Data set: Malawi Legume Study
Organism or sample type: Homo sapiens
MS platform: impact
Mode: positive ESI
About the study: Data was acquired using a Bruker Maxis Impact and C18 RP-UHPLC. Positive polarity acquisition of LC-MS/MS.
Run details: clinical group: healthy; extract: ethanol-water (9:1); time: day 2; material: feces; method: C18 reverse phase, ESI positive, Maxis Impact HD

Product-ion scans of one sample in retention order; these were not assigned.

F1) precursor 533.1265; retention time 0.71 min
strong (>30%): 278.0584
medium (5-30%): 236.0496 261.0325 279.0608 279.1342 280.0716
weak (<5%): 175.0934 178.0202 209.0038 277.9897

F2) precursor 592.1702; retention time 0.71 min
strong (>30%): 278.0544 337.1040
medium (5-30%): 143.0822 261.0219 279.0613 280.0478 280.0759 337.1887 338.1086 381.9543 386.8728 433.4309 459.0352 510.3043

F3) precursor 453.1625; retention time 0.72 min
strong (>30%): 277.1326
medium (5-30%): 168.0676 193.1517 223.0327 245.1102 261.0983 263.1015 278.1328 287.0794 320.9021 330.9208 341.8595 347.0098 365.0233

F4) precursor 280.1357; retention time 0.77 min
strong (>30%): 116.0710 136.0758 150.0583
medium (5-30%): 84.0434 91.0527 104.0516 119.0455 128.0442 130.0511 133.0316 207.1905 216.0701 232.9337 280.1353

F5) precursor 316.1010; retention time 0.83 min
strong (>30%): 149.0610
medium (5-30%): 86.0947 87.0597 105.0183 129.0985 134.0590 161.0840 186.0861 189.9765 237.2344 257.0841 263.0768 291.9812 306.6737

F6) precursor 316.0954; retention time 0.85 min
strong (>30%): 149.0594
medium (5-30%): 132.0959 145.0544 150.0638 172.0693 191.0265 200.0473 214.0717 249.2406 254.0708 282.1337 290.0572 293.0222 316.0967

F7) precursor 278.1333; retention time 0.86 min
strong (>30%): 123.0664 150.0594 233.1069 261.0986 262.1052 278.1322
medium (5-30%): 84.0440 84.9558 104.0546 133.0314 151.0614 160.0846 219.0892 232.0977

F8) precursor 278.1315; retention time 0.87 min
strong (>30%): 123.0657 150.0578 261.0994 262.1035 278.1326
medium (5-30%): 84.0435 104.0529 133.0315 216.1007 219.0864 233.1024 259.0910 261.0602 263.1154

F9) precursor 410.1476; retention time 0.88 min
strong (>30%): 289.1311
medium (5-30%): 130.0485 166.0726 191.0671 215.0603 226.0746 244.0531 274.0431 289.0686 289.0969 291.1367 339.2184 393.0656 393.4305

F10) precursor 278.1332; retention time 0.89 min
strong (>30%): 123.0665 150.0582 261.1003 262.1044 278.1329
medium (5-30%): 84.0440 133.0327 187.0973 216.1021 219.0888 232.0968 233.1042 247.0898 263.1061

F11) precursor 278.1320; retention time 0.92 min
strong (>30%): 123.0658 261.0987 262.1049 278.1331
medium (5-30%): 104.0521 150.0582 216.0706 216.1007 219.0875 232.0937 233.1051 245.1007 247.0812 263.1068

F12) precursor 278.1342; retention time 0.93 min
strong (>30%): 123.0674 261.0987 262.1036 278.1337
medium (5-30%): 150.0586 216.0975 217.1010 219.0880 220.0930 232.0966 233.1028 245.1049 247.0829 263.1080

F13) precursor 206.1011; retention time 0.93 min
strong (>30%): 146.0594 188.0717
medium (5-30%): 118.0651 144.0803 159.0931 189.0722
weak (<5%): 130.0641 143.0721 147.0648

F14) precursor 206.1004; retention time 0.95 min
strong (>30%): 146.0606 188.0712
medium (5-30%): 118.0657 132.0839 143.0720 144.0788 159.0926 189.0761
weak (<5%): 170.0634 206.0983

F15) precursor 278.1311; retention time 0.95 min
strong (>30%): 123.0669 261.0993 262.1035 278.1314
medium (5-30%): 84.0445 104.0504 150.0616 187.0992 219.0860 232.0981 233.0887 233.1073 247.0810 263.1085

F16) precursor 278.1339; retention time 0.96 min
strong (>30%): 123.0666 261.0988 262.1065 278.1322
medium (5-30%): 84.0456 104.0526 133.0347 150.0584 216.1027 219.0892 232.0976 233.1020 245.1054 263.1082

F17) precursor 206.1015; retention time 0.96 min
strong (>30%): 146.0602 188.0706
medium (5-30%): 118.0657 144.0806 159.0923 189.0737
weak (<5%): 115.0539 132.0806 147.0618 170.0587

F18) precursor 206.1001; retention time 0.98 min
strong (>30%): 146.0607 188.0706
medium (5-30%): 118.0657 132.0807 142.0676 144.0798 159.0936 189.0740
weak (<5%): 130.0627 143.0727 147.0657 170.0596

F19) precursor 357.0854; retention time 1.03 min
strong (>30%): 261.0978 277.1323
medium (5-30%): 104.0103 109.0308 129.1031 168.0395 247.0921 262.1043 263.1091 278.1421 327.1640 333.0002 355.2811 357.0840

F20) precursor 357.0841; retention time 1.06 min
strong (>30%): 261.0978 277.1308
medium (5-30%): 110.1167 173.0860 219.0272 219.0883 233.1067 249.9730 262.1025 264.2649 270.9602 278.1379 279.1370 357.0836

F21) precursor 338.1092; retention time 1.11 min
strong (>30%): 330.9028 338.1075
medium (5-30%): 92.0396 132.0508 134.1060 159.0879 195.1096 239.0156 245.0090 250.0713 274.0186 274.1252 304.0519 320.0956

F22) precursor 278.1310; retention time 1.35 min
strong (>30%): 261.0999 262.1064 278.1288
medium (5-30%): 104.0527 150.0565 187.0986 188.0966 217.1027 219.0889 232.0930 233.1030 245.0887 247.0800 263.1088

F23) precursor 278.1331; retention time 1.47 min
strong (>30%): 261.0985 262.1058
medium (5-30%): 123.0612 133.0309 150.0581 219.0841 231.0879 233.1057 244.1006 245.0308 247.0780 255.0199 257.0339 263.1078

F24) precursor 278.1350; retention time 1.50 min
strong (>30%): 261.0982 262.1076 278.1325
medium (5-30%): 123.0657 149.0714 150.0590 187.0948 219.0849 233.1051 244.0930 247.0803 255.0208 263.0802 263.1130

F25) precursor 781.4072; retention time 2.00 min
strong (>30%): 187.1093 781.4023
medium (5-30%): 171.1146 181.0953 199.1085 201.1223 229.1257 355.1966 367.1924 397.2025 553.3090 596.3145 711.7266 775.9032

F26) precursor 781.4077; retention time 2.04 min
strong (>30%): 367.1991 781.4060
medium (5-30%): 171.1063 181.0937 187.1071 199.1108 201.1235 252.1385 258.1427 326.1705 355.2003 368.2022 486.2323 553.2976

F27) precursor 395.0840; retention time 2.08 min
strong (>30%): 180.0600 239.0721 395.0869
medium (5-30%): 128.0501 141.1063 156.0044 181.0636 187.1062 195.0864 222.8611 282.9247 305.0107 318.0446 358.9172

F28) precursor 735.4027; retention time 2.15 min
strong (>30%): 371.1933 735.4021
medium (5-30%): 138.0553 141.1020 142.1069 169.0966 169.1324 204.0923 254.0683 266.1502 274.1469 372.1972 427.4100 664.3667

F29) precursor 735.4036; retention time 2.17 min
strong (>30%): 169.0992 266.1499 371.1950 372.1936 735.4064
medium (5-30%): 141.1009 168.0660 225.9795 274.1391 366.2274 373.2063 479.1942 568.0161 584.2429

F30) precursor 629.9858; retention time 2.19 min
strong (>30%): 171.0750 543.2738 577.3088 629.9902
medium (5-30%): 110.0705 189.0862 242.1100 289.1611 291.1444 312.1591 480.2606 543.6179 566.9731 578.3154

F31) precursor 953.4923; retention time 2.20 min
strong (>30%): 187.1080 553.2913 953.4955
medium (5-30%): 199.1060 252.1334 270.1462 278.1432 355.1938 367.1991 371.1905 401.2013 490.1086 567.3239 767.3931

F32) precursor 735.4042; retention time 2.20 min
strong (>30%): 266.1503 371.1931 735.3986
medium (5-30%): 138.0560 141.1016 153.1007 169.0971 177.0867 274.1345 337.2198 365.2132 366.2213 509.1035 684.3602

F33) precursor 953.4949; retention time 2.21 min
strong (>30%): 187.1088 953.4943
medium (5-30%): 138.0552 173.0895 199.1078 254.1474 355.1971 367.1966 371.1915 401.2059 553.2967 554.3022 599.3174 767.3884

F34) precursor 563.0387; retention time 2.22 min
strong (>30%): 291.1471 293.0150
medium (5-30%): 275.1136 292.1613 294.0198 295.0127 296.0071
weak (<5%): 156.0170 239.1103 261.0997 297.0390 333.1487 431.7910 553.7758

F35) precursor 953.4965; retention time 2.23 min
strong (>30%): 187.1092 355.2026 953.4911
medium (5-30%): 168.0652 254.1498 293.0086 361.1898 367.2018 371.1910 553.3022 554.3079 555.3011 714.3392 767.3903

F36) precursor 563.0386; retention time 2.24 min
strong (>30%): 293.0144
medium (5-30%): 230.1146 271.0281 291.1433 294.0153 295.0099 311.0254
weak (<5%): 156.0098 292.1500

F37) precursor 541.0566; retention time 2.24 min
strong (>30%): 156.0114 271.0325
medium (5-30%): 272.0360 273.0325
weak (<5%): 293.0193

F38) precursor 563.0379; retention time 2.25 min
strong (>30%): 293.0141
medium (5-30%): 271.0336 291.1486 294.0201 295.0104
weak (<5%): 292.9681 416.4488 561.3018

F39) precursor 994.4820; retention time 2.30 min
strong (>30%): 314.1695 681.3225 994.4847
medium (5-30%): 195.1129 212.1409 266.1874 294.1799 315.1760 371.1942 607.3394 608.3485 624.3048 664.3652 682.3219

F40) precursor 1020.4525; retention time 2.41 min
strong (>30%): 213.1241 1020.4572
medium (5-30%): 256.1289 270.1533 273.1365 301.1247 394.1647 504.2066 605.2576 606.2634 662.2781 671.3168 874.3871 875.4020

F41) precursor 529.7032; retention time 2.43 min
strong (>30%): 456.6754 457.1773 529.7072
medium (5-30%): 75.0443 126.0552 173.1265 215.1407 297.0668 396.6547 447.6676 456.5278 457.6759 457.9527 458.1425

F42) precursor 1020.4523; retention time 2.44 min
strong (>30%): 213.1232 1020.4501
medium (5-30%): 155.0824 204.0863 270.1492 271.1514 284.1022 301.1307 371.1941 459.1940 605.2430 671.3172 874.4044 875.3914

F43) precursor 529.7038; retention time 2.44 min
strong (>30%): 456.6747 457.1815 529.7007
medium (5-30%): 75.0427 130.0619 137.0661 187.1109 213.1218 267.9318 327.1259 396.6554 397.1585 481.1785 522.2973

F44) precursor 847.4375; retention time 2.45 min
strong (>30%): 201.1247 585.3300 847.4489
medium (5-30%): 173.1321 189.0850 245.1147 314.2074 370.2382 466.2622 474.2986 479.4923 486.2184 568.3069 603.3323

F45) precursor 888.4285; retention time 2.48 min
strong (>30%): 888.4314
medium (5-30%): 198.1392 204.0812 211.1410 324.1745 326.2011 388.9261 456.2458 519.2099 527.2166 684.1846 752.0941 814.4140 862.0034

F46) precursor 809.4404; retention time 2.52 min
strong (>30%): 215.1385 383.2371 809.4377
medium (5-30%): 171.1146 199.1111 311.1405 339.2082 384.2243 427.2272 490.0903 581.3219 582.3300 595.3073 652.2271

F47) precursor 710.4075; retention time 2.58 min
strong (>30%): 245.1482 342.2027 343.2048 710.4100
medium (5-30%): 156.0129 169.1375 204.0914 272.1553 321.3669 369.2070 374.0642 538.3119 622.0236 644.0383

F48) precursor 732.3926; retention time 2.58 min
strong (>30%): 732.3864
medium (5-30%): 170.0824 364.1840 430.0912 461.0893 498.5206 534.4525 558.2863 559.2850 631.3625 650.4743 688.3639 689.2872 689.3616

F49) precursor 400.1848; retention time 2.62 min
strong (>30%): 400.1845
medium (5-30%): 126.0171 152.0686 256.0516 310.1516 339.1553 341.1296 366.1346 367.1452 370.1439 371.6672 384.1569 385.1604 392.6793

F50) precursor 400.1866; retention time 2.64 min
strong (>30%): 400.1846
medium (5-30%): 316.1423 339.1540 340.1250 341.1391 342.1390 366.1474 370.1454 384.1529
weak (<5%): 192.0360 245.1922 308.1282 325.1416 352.0574

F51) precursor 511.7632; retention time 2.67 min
strong (>30%): 342.2067 388.1485
medium (5-30%): 156.1398 173.0593 212.1376 216.0988 244.0954 245.1493 294.1852 328.2191 343.2104 370.1352 389.1606 510.2542

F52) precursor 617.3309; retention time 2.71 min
strong (>30%): 243.9376 245.9370 246.9179 267.9397 331.9535 385.1924 558.0255 617.3311
medium (5-30%): 272.1026 274.9324 316.1653 393.9644 477.9833 540.0150

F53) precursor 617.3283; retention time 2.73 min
strong (>30%): 617.3257
medium (5-30%): 116.0705 187.1107 244.9277 245.9401 269.9356 289.9430 309.9534 351.9594 413.9774 415.9693 484.2640 502.2641 540.0037

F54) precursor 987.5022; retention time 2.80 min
strong (>30%): 987.5009
medium (5-30%): 204.0834 215.1419 229.1562 314.1721 372.2033 425.2778 460.2233 490.1931 539.1564 745.3618 773.3581 773.4014 858.1429

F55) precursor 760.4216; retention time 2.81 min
strong (>30%): 544.3120 760.4228
medium (5-30%): 140.0694 169.1359 197.1241 217.1232 231.1129 296.1931 445.2507 494.2624 512.3044 545.3074 571.1096 757.8913

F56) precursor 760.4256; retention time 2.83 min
strong (>30%): 197.1285 544.3069 760.4193
medium (5-30%): 169.1327 217.1170 218.1165 296.1994 328.1679 445.2386 446.2438 512.3141 545.3173 546.3247 654.4409

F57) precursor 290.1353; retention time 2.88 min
strong (>30%): 188.0701 201.1141 230.1158 243.0896 244.0914 259.0801 261.0942 275.1067 290.1314
medium (5-30%): 119.0860 130.0647 218.0745 231.0903 256.0980

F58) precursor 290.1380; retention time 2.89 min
strong (>30%): 123.0675 167.0771 228.1063 230.1209 240.0744 243.0911 259.0821 274.1059 275.1131 290.1353
medium (5-30%): 216.0643 244.0297 244.0898 277.0709

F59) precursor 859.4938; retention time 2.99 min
strong (>30%): 643.3845 859.4904
medium (5-30%): 169.1337 197.1306 217.1160 219.1464 247.1525 285.1215 296.1981 298.1750 498.3057 544.3106 644.3938 857.4455

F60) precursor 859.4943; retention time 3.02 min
strong (>30%): 197.1301 217.1169 296.1961 859.4964
medium (5-30%): 297.2006 298.1765 316.1941 348.1922 395.2650 397.2469 445.2503 512.3073 643.3816 644.3806
